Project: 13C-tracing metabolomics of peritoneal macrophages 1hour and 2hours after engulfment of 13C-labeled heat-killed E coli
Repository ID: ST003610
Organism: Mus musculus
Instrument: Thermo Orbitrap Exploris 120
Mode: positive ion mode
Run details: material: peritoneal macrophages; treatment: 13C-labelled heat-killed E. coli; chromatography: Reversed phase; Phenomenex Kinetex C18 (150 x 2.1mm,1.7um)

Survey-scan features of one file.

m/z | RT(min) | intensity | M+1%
189.113 | 2.90 | 7.5e4 | -
217.120 | 2.90 | 6.8e4 | -
229.120 | 2.90 | 5.5e4 | -
221.151 | 2.90 | 5.3e4 | -
397.383 | 2.90 | 4.4e4 | -
206.140 | 2.90 | 1.7e5 | -
466.329 | 2.90 | 1.3e5 | -
210.171 | 2.90 | 8.0e4 | -
219.135 | 2.90 | 6.5e4 | -
182.140 | 2.90 | 6.1e4 | -
154.117 | 2.90 | 5.7e4 | -
496.421 | 2.90 | 4.4e4 | -
771.567 | 2.90 | 4.0e4 | -
716.552 | 2.91 | 9.7e4 | -
376.319 | 2.91 | 9.3e4 | -
133.033 | 2.91 | 4.7e4 | -
452.395 | 2.91 | 4.1e4 | -
119.528 | 2.91 | 4.0e4 | -
354.337 | 2.91 | 7.7e4 | -
821.085 | 2.91 | 4.2e4 | -
112.519 | 2.92 | 1.4e5 | -
209.103 | 2.92 | 4.7e4 | -
408.368 | 2.92 | 4.3e4 | -
226.180 | 2.93 | 3.0e5 | 16
413.324 | 2.93 | 2.4e5 | 23
228.196 | 2.93 | 2.1e5 | -
408.309 | 2.93 | 2.0e5 | -
138.066 | 2.93 | 1.6e5 | -
672.526 | 2.93 | 1.5e5 | 34
776.560 | 2.93 | 1.2e5 | -
154.097 | 2.93 | 9.0e4 | -
209.154 | 2.93 | 7.3e4 | -
117.066 | 2.93 | 7.1e4 | -
208.170 | 2.93 | 5.3e4 | -
124.051 | 2.93 | 5.3e4 | -
198.185 | 2.93 | 5.0e4 | -
540.535 | 2.93 | 4.7e4 | -
101.071 | 2.93 | 8.3e5 | -
153.114 | 2.93 | 6.5e5 | -
122.071 | 2.93 | 4.8e5 | -
138.103 | 2.93 | 3.7e5 | -
99.092 | 2.93 | 3.4e5 | -
136.087 | 2.93 | 3.2e5 | -
113.107 | 2.93 | 2.7e5 | -
140.118 | 2.93 | 2.5e5 | -
129.066 | 2.93 | 2.0e5 | -
152.118 | 2.93 | 1.9e5 | -
125.107 | 2.93 | 1.6e5 | -
131.082 | 2.93 | 1.6e5 | -
101.108 | 2.93 | 1.4e5 | -
100.063 | 2.93 | 8.2e4 | -
108.056 | 2.93 | 6.2e4 | -
164.101 | 2.93 | 4.9e4 | -
129.102 | 2.93 | 4.7e4 | -
135.079 | 2.93 | 4.6e4 | -
100.087 | 2.93 | 4.2e4 | -
114.128 | 2.93 | 1.3e5 | -
202.078 | 2.94 | 9.6e5 | -
628.500 | 2.94 | 2.0e5 | 41
777.563 | 2.94 | 7.1e4 | -
821.590 | 2.94 | 5.7e4 | -
633.455 | 2.94 | 4.7e4 | -
82.053 | 2.94 | 1.7e5 | -
808.077 | 2.94 | 6.3e4 | -
228.008 | 2.95 | 5.6e4 | -
249.182 | 2.95 | 4.9e4 | -
177.077 | 2.95 | 4.7e4 | -
174.957 | 2.95 | 4.5e4 | -
112.520 | 2.95 | 1.5e5 | -
584.474 | 2.96 | 2.6e5 | 32
90.067 | 2.96 | 1.4e5 | -
767.577 | 2.96 | 9.1e4 | -
793.560 | 2.96 | 8.2e4 | -
84.286 | 2.96 | 7.5e4 | -
589.429 | 2.96 | 6.8e4 | -
120.026 | 2.96 | 6.5e4 | -
90.179 | 2.96 | 6.4e4 | -
819.069 | 2.96 | 5.7e4 | -
110.522 | 2.96 | 4.5e4 | -
744.555 | 2.96 | 2.9e5 | -
618.923 | 2.96 | 4.6e4 | -
400.764 | 2.96 | 4.5e4 | -
540.447 | 2.97 | 2.8e5 | 30
545.403 | 2.97 | 6.6e4 | -
161.970 | 2.97 | 5.1e4 | -
616.947 | 2.97 | 4.4e4 | -
89.008 | 2.97 | 5.7e4 | -
795.069 | 2.97 | 4.6e4 | -
807.069 | 2.97 | 7.1e4 | -
596.910 | 2.97 | 5.1e4 | -
501.377 | 2.98 | 1.2e5 | 32
594.432 | 2.98 | 8.0e4 | 59
112.095 | 2.98 | 4.0e4 | -
228.196 | 2.98 | 2.3e5 | -
496.421 | 2.98 | 2.2e5 | 33
244.191 | 2.98 | 1.5e5 | -
130.134 | 2.98 | 5.2e4 | -
144.113 | 2.98 | 4.3e4 | -
820.076 | 2.99 | 4.2e4 | 143
706.585 | 2.99 | 4.1e4 | -
816.553 | 2.99 | 4.0e4 | -
572.419 | 2.99 | 1.2e5 | 74
574.896 | 2.99 | 5.8e4 | 65
119.082 | 2.99 | 5.6e4 | -
164.043 | 2.99 | 4.4e4 | -
100.063 | 2.99 | 4.1e4 | -
452.395 | 3.00 | 1.8e5 | -
457.350 | 3.00 | 1.6e5 | -
100.059 | 3.00 | 5.7e4 | -
184.073 | 3.00 | 4.0e4 | -
413.324 | 3.00 | 1.4e5 | 27
408.368 | 3.00 | 1.3e5 | 30
391.342 | 3.00 | 4.9e4 | -
550.406 | 3.01 | 1.4e5 | 83
552.883 | 3.01 | 8.2e4 | -
566.176 | 3.01 | 6.8e4 | -
127.123 | 3.02 | 4.6e4 | -
528.393 | 3.02 | 2.0e5 | 66
530.870 | 3.02 | 1.0e5 | 64
369.298 | 3.02 | 8.3e4 | -
364.342 | 3.02 | 5.6e4 | -
393.206 | 3.03 | 2.2e5 | 21
415.188 | 3.03 | 1.5e5 | -
130.134 | 3.03 | 6.3e4 | -
520.509 | 3.03 | 5.6e4 | -
126.066 | 3.03 | 4.5e4 | -
746.566 | 3.03 | 3.9e4 | -
506.379 | 3.04 | 2.6e5 | 55
794.571 | 3.04 | 1.8e5 | 65
508.857 | 3.04 | 1.7e5 | 48
792.591 | 3.04 | 1.3e5 | -
842.604 | 3.04 | 1.0e5 | 64
92.510 | 3.04 | 8.2e4 | -
395.220 | 3.04 | 7.1e4 | -
798.541 | 3.04 | 4.7e4 | -
172.115 | 3.04 | 4.5e4 | -
86.729 | 3.04 | 4.3e4 | -
133.033 | 3.04 | 4.1e4 | -
766.574 | 3.04 | 1.8e5 | -
100.112 | 3.04 | 1.5e5 | -
818.605 | 3.04 | 1.0e5 | 58
788.559 | 3.04 | 1.0e5 | -
859.603 | 3.04 | 4.4e4 | -
484.366 | 3.06 | 2.9e5 | 52
486.844 | 3.06 | 2.0e5 | 48
862.625 | 3.06 | 1.1e5 | 47
539.523 | 3.06 | 9.4e4 | -
789.561 | 3.06 | 4.4e4 | -
884.608 | 3.06 | 8.4e4 | 54
357.147 | 3.06 | 6.1e4 | -
462.353 | 3.06 | 2.2e5 | 55
193.108 | 3.06 | 4.1e4 | -
538.520 | 3.07 | 2.4e5 | -
464.831 | 3.07 | 2.2e5 | 54
560.501 | 3.07 | 1.9e5 | 40
745.558 | 3.07 | 1.3e5 | -
467.308 | 3.07 | 5.7e4 | -
906.673 | 3.07 | 5.7e4 | -
835.600 | 3.07 | 4.8e4 | -
808.077 | 3.07 | 5.4e4 | 54
406.329 | 3.08 | 5.2e4 | -
862.650 | 3.08 | 7.6e4 | -
795.069 | 3.08 | 5.1e4 | -
442.818 | 3.09 | 1.1e5 | -
112.520 | 3.09 | 1.2e5 | -
792.556 | 3.10 | 1.3e5 | -
135.067 | 3.10 | 4.2e4 | -
818.623 | 3.11 | 1.3e5 | 50
822.093 | 3.11 | 4.4e4 | -
823.576 | 3.11 | 4.3e4 | -
774.594 | 3.12 | 2.2e5 | 39
779.549 | 3.12 | 5.0e4 | -
735.996 | 3.12 | 4.5e4 | -
733.519 | 3.12 | 6.3e4 | -
175.098 | 3.13 | 8.0e4 | -
730.568 | 3.14 | 3.3e5 | 43
735.524 | 3.14 | 8.3e4 | 41
689.994 | 3.15 | 7.8e4 | 42
429.373 | 3.15 | 6.7e4 | -
111.075 | 3.15 | 4.3e4 | -
686.542 | 3.15 | 5.0e5 | 38
112.520 | 3.15 | 1.1e5 | -
87.092 | 3.15 | 8.3e5 | -
691.970 | 3.15 | 7.4e4 | 71
119.082 | 3.15 | 6.5e4 | -
689.492 | 3.16 | 1.1e5 | 31
667.479 | 3.16 | 1.6e5 | 75
830.649 | 3.16 | 5.5e4 | -
126.103 | 3.17 | 9.2e5 | -
128.118 | 3.17 | 9.0e5 | -
642.516 | 3.17 | 6.5e5 | 34
167.129 | 3.17 | 4.0e5 | -
99.092 | 3.17 | 2.5e5 | -
140.118 | 3.17 | 2.1e5 | -
114.103 | 3.17 | 1.6e5 | -
181.145 | 3.17 | 1.6e5 | -
101.108 | 3.17 | 1.2e5 | -
220.156 | 3.17 | 1.0e5 | -
669.957 | 3.17 | 9.1e4 | -
154.117 | 3.17 | 4.5e4 | -
243.135 | 3.17 | 4.4e4 | -
156.113 | 3.17 | 4.3e4 | -
159.066 | 3.17 | 4.0e4 | -
647.471 | 3.17 | 1.6e5 | 34
191.129 | 3.17 | 8.3e4 | -
810.680 | 3.18 | 5.2e4 | -
645.466 | 3.18 | 2.3e5 | 70
647.944 | 3.18 | 1.1e5 | 87
598.489 | 3.19 | 8.6e5 | 30
628.195 | 3.19 | 3.8e5 | 49
603.445 | 3.19 | 2.2e5 | 38
633.150 | 3.19 | 1.1e5 | 60
90.977 | 3.19 | 5.8e5 | -
614.179 | 3.20 | 4.5e4 | -
623.453 | 3.20 | 2.3e5 | 59
554.463 | 3.20 | 9.5e5 | 30
611.185 | 3.20 | 4.0e5 | -
625.931 | 3.20 | 1.4e5 | 76
112.520 | 3.20 | 1.2e5 | -
559.418 | 3.21 | 3.2e5 | 36
575.538 | 3.21 | 9.4e4 | -
487.231 | 3.21 | 7.0e4 | -
601.440 | 3.21 | 3.6e5 | 57
172.115 | 3.21 | 3.0e5 | 11
612.181 | 3.21 | 2.7e5 | -
603.918 | 3.21 | 1.7e5 | 58
510.437 | 3.22 | 8.4e5 | 27
610.185 | 3.22 | 7.9e5 | -
515.392 | 3.22 | 5.4e5 | 28
471.105 | 3.22 | 1.6e5 | -
473.103 | 3.22 | 6.7e4 | -
204.088 | 3.22 | 4.8e4 | -
202.109 | 3.23 | 1.4e5 | -
175.098 | 3.23 | 1.2e5 | -
840.589 | 3.23 | 4.9e4 | -
576.541 | 3.23 | 4.1e4 | -
579.427 | 3.23 | 3.0e5 | 69
581.904 | 3.23 | 2.2e5 | 66
371.163 | 3.23 | 1.2e5 | 23
613.181 | 3.23 | 1.0e5 | -
216.125 | 3.23 | 5.7e4 | -
466.410 | 3.24 | 6.8e5 | 27
471.366 | 3.24 | 6.6e5 | 27
531.258 | 3.24 | 5.6e4 | -
112.095 | 3.24 | 4.7e4 | -
584.382 | 3.24 | 4.5e4 | -
815.577 | 3.24 | 4.1e4 | -
832.664 | 3.24 | 1.0e5 | 54
599.538 | 3.24 | 4.0e4 | -
427.339 | 3.24 | 4.3e5 | 23
422.384 | 3.24 | 4.0e5 | 27
807.572 | 3.24 | 3.0e5 | -
371.358 | 3.24 | 1.3e5 | -
661.466 | 3.24 | 4.5e4 | -
557.413 | 3.25 | 3.4e5 | 56
140.068 | 3.25 | 1.6e5 | -
405.357 | 3.25 | 6.8e4 | -
562.369 | 3.25 | 4.0e4 | -
559.891 | 3.25 | 2.1e5 | 72
806.569 | 3.26 | 6.3e5 | -
575.284 | 3.26 | 4.4e4 | -
828.552 | 3.26 | 1.9e5 | 47
383.313 | 3.26 | 1.7e5 | 29
843.607 | 3.26 | 4.5e4 | -
154.117 | 3.26 | 4.3e4 | -
361.331 | 3.26 | 4.3e4 | -
535.400 | 3.27 | 4.1e5 | 55
537.878 | 3.27 | 2.3e5 | 62
378.358 | 3.27 | 1.4e5 | 27
540.356 | 3.27 | 6.0e4 | -
284.295 | 3.28 | 1.2e5 | -
112.520 | 3.28 | 9.7e4 | -
822.094 | 3.28 | 4.0e4 | -
513.387 | 3.29 | 4.1e5 | 47
515.865 | 3.29 | 2.2e5 | 64
535.509 | 3.29 | 6.8e4 | -
123.079 | 3.29 | 6.6e5 | -
99.092 | 3.29 | 2.7e5 | -
115.050 | 3.29 | 1.7e5 | -
100.063 | 3.29 | 6.0e4 | -
126.066 | 3.29 | 6.0e4 | -
108.056 | 3.29 | 4.9e4 | -
549.525 | 3.30 | 7.0e4 | 35
353.230 | 3.30 | 5.0e4 | -
90.977 | 3.30 | 7.0e5 | -
491.374 | 3.30 | 3.1e5 | 55
493.852 | 3.31 | 2.0e5 | 64
566.551 | 3.31 | 1.6e5 | 46
112.520 | 3.31 | 1.0e5 | -
310.310 | 3.31 | 9.5e4 | -
572.510 | 3.31 | 9.3e4 | -
202.109 | 3.32 | 1.1e5 | -
471.839 | 3.32 | 2.1e5 | 47
247.167 | 3.32 | 7.7e4 | -
177.113 | 3.33 | 2.0e5 | -
219.135 | 3.33 | 8.6e4 | -
159.067 | 3.33 | 6.0e4 | -
149.095 | 3.33 | 5.6e4 | -
243.136 | 3.33 | 4.8e4 | -
162.090 | 3.33 | 4.5e4 | -
230.140 | 3.33 | 4.4e4 | -
469.361 | 3.33 | 1.6e5 | 56
543.117 | 3.33 | 1.2e5 | -
214.108 | 3.33 | 5.1e4 | -
220.119 | 3.33 | 4.7e4 | -
187.098 | 3.33 | 4.2e4 | -
217.120 | 3.34 | 8.2e4 | -
100.063 | 3.34 | 4.4e4 | -
234.171 | 3.34 | 4.3e4 | -
227.104 | 3.34 | 4.1e4 | -
166.117 | 3.34 | 4.0e4 | -
151.098 | 3.34 | 5.1e5 | -
541.121 | 3.34 | 5.0e5 | 41
571.506 | 3.34 | 2.4e5 | -
179.129 | 3.34 | 2.0e5 | -
181.145 | 3.34 | 1.6e5 | -
107.061 | 3.34 | 1.5e5 | -
206.140 | 3.34 | 1.5e5 | -
180.124 | 3.34 | 1.4e5 | -
204.124 | 3.34 | 1.4e5 | -
564.197 | 3.34 | 1.1e5 | -
96.068 | 3.34 | 1.1e5 | -
148.087 | 3.34 | 1.0e5 | -
165.077 | 3.34 | 9.3e4 | -
233.151 | 3.34 | 7.8e4 | -
833.085 | 3.34 | 7.6e4 | -
594.583 | 3.34 | 7.3e4 | -
449.826 | 3.34 | 7.2e4 | 38
557.095 | 3.34 | 7.2e4 | 55
181.108 | 3.34 | 7.1e4 | -
675.424 | 3.34 | 6.5e4 | -
876.662 | 3.34 | 6.4e4 | -
245.151 | 3.34 | 5.6e4 | -
249.182 | 3.34 | 4.9e4 | -
671.472 | 3.34 | 4.7e4 | -
544.118 | 3.34 | 4.6e4 | -
519.139 | 3.35 | 1.4e5 | 39
197.103 | 3.35 | 4.6e4 | -
90.977 | 3.35 | 9.1e5 | -
88.112 | 3.35 | 8.9e5 | -
565.198 | 3.36 | 5.2e4 | -
524.540 | 3.36 | 4.1e4 | -
670.468 | 3.36 | 1.0e5 | -
832.636 | 3.36 | 6.3e4 | -
114.103 | 3.37 | 1.5e5 | -
189.113 | 3.37 | 7.7e4 | -
162.103 | 3.37 | 5.5e4 | -
206.104 | 3.37 | 4.3e4 | -
72.081 | 3.37 | 1.3e5 | -
135.079 | 3.37 | 7.6e4 | -
214.109 | 3.37 | 5.1e4 | -
112.520 | 3.38 | 9.5e4 | -
76.039 | 3.39 | 8.9e4 | -
788.609 | 3.39 | 7.6e4 | -
685.204 | 3.39 | 7.5e4 | 66
175.098 | 3.40 | 1.3e5 | -
88.112 | 3.42 | 7.7e5 | -
684.203 | 3.42 | 1.3e5 | -
700.557 | 3.43 | 5.3e4 | 69
558.494 | 3.43 | 5.0e4 | -
822.094 | 3.43 | 4.0e4 | 82
776.233 | 3.44 | 2.3e5 | 61
441.355 | 3.44 | 7.9e4 | -
782.189 | 3.44 | 6.0e4 | -
385.178 | 3.44 | 5.2e4 | -
114.103 | 3.46 | 2.3e5 | -
193.145 | 3.46 | 9.5e4 | -
781.188 | 3.46 | 9.0e4 | -
112.520 | 3.46 | 8.8e4 | -
783.186 | 3.46 | 5.7e4 | 50
207.160 | 3.46 | 5.4e4 | -
144.113 | 3.46 | 5.3e4 | -
158.092 | 3.46 | 4.9e4 | -
214.109 | 3.46 | 4.7e4 | -
86.097 | 3.46 | 4.6e4 | -
171.160 | 3.46 | 4.4e4 | -
656.531 | 3.46 | 4.4e4 | -
180.149 | 3.46 | 4.3e4 | -
115.123 | 3.46 | 4.0e4 | -
112.520 | 3.47 | 8.5e4 | -
612.505 | 3.48 | 5.1e4 | -
764.523 | 3.49 | 1.2e5 | -
175.098 | 3.49 | 1.9e5 | -
568.479 | 3.49 | 5.7e4 | -
227.104 | 3.49 | 4.3e4 | -
202.109 | 3.50 | 1.6e5 | -
200.093 | 3.50 | 1.2e5 | -
188.093 | 3.50 | 1.1e5 | -
141.066 | 3.50 | 4.9e4 | -
187.098 | 3.50 | 4.2e4 | -
211.119 | 3.50 | 4.0e4 | -
112.520 | 3.50 | 1.1e5 | -
173.082 | 3.50 | 5.4e4 | -
208.119 | 3.50 | 4.7e4 | -
186.077 | 3.51 | 4.4e4 | -
214.109 | 3.51 | 4.4e4 | -
820.077 | 3.51 | 4.1e4 | -
223.167 | 3.51 | 4.4e4 | -
174.077 | 3.51 | 4.1e4 | -
87.092 | 3.52 | 1.0e6 | -
